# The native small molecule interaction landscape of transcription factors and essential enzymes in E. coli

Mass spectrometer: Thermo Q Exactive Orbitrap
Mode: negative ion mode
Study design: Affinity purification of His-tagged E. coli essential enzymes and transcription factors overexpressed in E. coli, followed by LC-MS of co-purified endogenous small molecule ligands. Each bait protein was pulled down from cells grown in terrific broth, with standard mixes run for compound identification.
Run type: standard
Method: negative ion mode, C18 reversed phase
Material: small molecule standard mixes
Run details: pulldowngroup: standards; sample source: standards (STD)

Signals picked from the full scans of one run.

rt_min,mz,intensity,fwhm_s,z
0.76,446.856,2.8e4,29,-
0.76,600.778,2.7e4,15,-
0.76,444.857,2.5e4,24,-
0.76,518.824,2.2e4,12,-
0.76,417.833,2.2e4,11,-
0.76,369.377,1.7e4,7,-
0.78,580.772,2.3e4,9,-
0.78,483.820,1.8e4,5,-
0.80,494.806,2.6e4,17,-
0.80,554.791,2.2e4,9,-
0.80,534.802,1.9e4,14,-
0.80,526.778,1.9e4,14,-
0.81,470.820,7.1e4,29,-
0.81,426.848,6.1e4,22,1
0.81,442.826,6.1e4,25,-
0.81,226.934,4.6e4,61,-
0.81,386.869,3.1e4,30,-
0.81,374.850,3.1e4,20,-
0.81,264.919,2.9e4,18,-
0.81,542.772,2.8e4,15,-
0.81,478.810,2.8e4,18,-
0.81,414.848,2.1e4,11,-
0.81,364.847,1.7e4,12,-
0.81,441.845,1.7e4,8,-
0.81,306.938,1.6e4,17,-
0.83,350.904,4.6e4,24,-
0.83,578.775,3.1e4,20,-
0.83,477.813,2.5e4,20,-
0.83,482.858,1.4e4,10,-
0.85,680.218,1.0e5,5,1
0.85,482.188,5.9e4,7,-
0.85,240.932,5.4e4,47,-
0.85,524.198,5.3e4,5,-
0.85,284.925,4.3e4,182,-
0.85,774.200,3.3e4,5,-
0.85,257.049,3.3e4,17,-
0.85,608.151,3.2e4,5,-
0.85,362.146,3.1e4,4,-
0.85,320.135,2.6e4,5,-
0.85,282.892,2.0e4,127,-
